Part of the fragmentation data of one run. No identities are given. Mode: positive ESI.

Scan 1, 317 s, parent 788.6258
m/z:
120.0743; 125.0188; 158.0409; 184.0120; 184.0703; 415.2243; 427.2851; 431.2680; 437.1847; 438.2158; 516.7303; 582.9352; 586.2758; 606.5541
height:
9; 9; 11; 9; 100; 10; 11; 9; 11; 10; 10; 9; 9; 10

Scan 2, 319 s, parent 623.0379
m/z:
175.1104; 274.9343; 284.0268; 313.0356; 369.0329; 373.1881; 416.9443; 437.2014; 441.8311; 448.8792; 477.9959; 500.5151; 540.0170; 623.0315
height:
55; 53; 52; 72; 49; 71; 53; 53; 92; 51; 100; 52; 86; 74

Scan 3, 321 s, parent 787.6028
m/z:
150.0086; 161.0542; 174.0281; 184.0705; 185.0762; 303.2159; 329.1929; 436.2282; 437.1852; 470.1117; 471.1985; 532.7964; 643.9260; 644.9959
height:
12; 13; 13; 100; 23; 12; 12; 17; 19; 16; 14; 12; 13; 13

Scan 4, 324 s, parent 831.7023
m/z:
104.1042; 126.0525; 140.0629; 184.0734; 185.0758; 186.0873; 245.1335; 313.1799; 419.2003; 437.2146; 638.1335; 689.6376; 760.0184; 828.6883
height:
10; 10; 8; 100; 13; 9; 12; 8; 10; 8; 8; 13; 9; 8

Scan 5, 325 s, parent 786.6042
m/z:
184.0710; 186.0675; 195.1042; 217.0887; 299.1728; 343.2301; 366.1249; 371.1852; 375.2995; 437.1895; 438.2032; 552.8420; 585.0163; 622.1648
height:
100; 10; 8; 9; 9; 8; 8; 10; 8; 8; 8; 8; 9; 10

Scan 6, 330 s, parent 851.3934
m/z:
167.0341; 184.0711; 185.0844; 204.0824; 277.1835; 307.1927; 425.4179; 428.2313; 437.1928; 438.1941; 439.1933; 627.3222; 645.9914; 808.0221
height:
13; 45; 10; 12; 9; 9; 14; 13; 100; 32; 24; 9; 9; 12

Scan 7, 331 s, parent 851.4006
m/z:
184.0722; 273.0520; 313.2854; 315.1037; 415.2047; 421.1643; 437.1913; 438.1976; 479.2161; 508.3778; 571.2026; 582.7680; 640.6368; 762.3273
height:
30; 9; 9; 11; 10; 10; 100; 44; 12; 11; 11; 10; 9; 11

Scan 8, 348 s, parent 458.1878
m/z:
119.0843; 136.9208; 303.2230; 317.1748; 319.1930; 320.1988; 321.2307; 322.2299; 337.2031; 338.2046; 339.2085; 339.2392; 355.2122; 356.2206
height:
15; 8; 6; 11; 64; 10; 7; 6; 100; 14; 8; 6; 22; 8

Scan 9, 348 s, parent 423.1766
m/z:
120.0790; 121.0634; 142.9356; 144.9316; 180.9726; 184.0746; 201.1230; 265.1736; 319.1825; 341.2005; 343.2084; 370.1877; 403.1657; 407.0750
height:
7; 7; 100; 12; 8; 7; 9; 7; 6; 11; 8; 7; 7; 7

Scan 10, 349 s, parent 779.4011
m/z:
135.0898; 247.1486; 303.1648; 303.2289; 304.2299; 305.2342; 321.2398; 365.1234; 365.8857; 403.1897; 411.2732; 437.1900; 438.2028; 602.5087
height:
5; 8; 6; 100; 42; 8; 12; 8; 6; 7; 6; 11; 6; 6

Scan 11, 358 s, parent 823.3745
m/z:
204.0910; 255.9669; 305.2238; 383.2242; 407.2468; 409.1730; 410.1804; 424.1830; 437.1933; 438.2002; 438.4153; 439.2274; 471.1040; 539.1435
height:
8; 8; 8; 8; 8; 13; 8; 8; 100; 26; 9; 8; 9; 8

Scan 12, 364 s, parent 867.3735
m/z:
127.0567; 239.1543; 311.2658; 437.1917; 438.2114; 453.1658; 453.2680; 453.3304; 453.7295; 454.1711; 454.2988; 455.1712; 456.1733; 457.1833
height:
2; 2; 3; 4; 2; 100; 3; 2; 2; 28; 4; 14; 7; 4

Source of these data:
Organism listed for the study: Homo sapiens
Mass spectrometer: maXis
Dose: pH 6
Data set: WinCF pH Experiment Dec 2015
Repository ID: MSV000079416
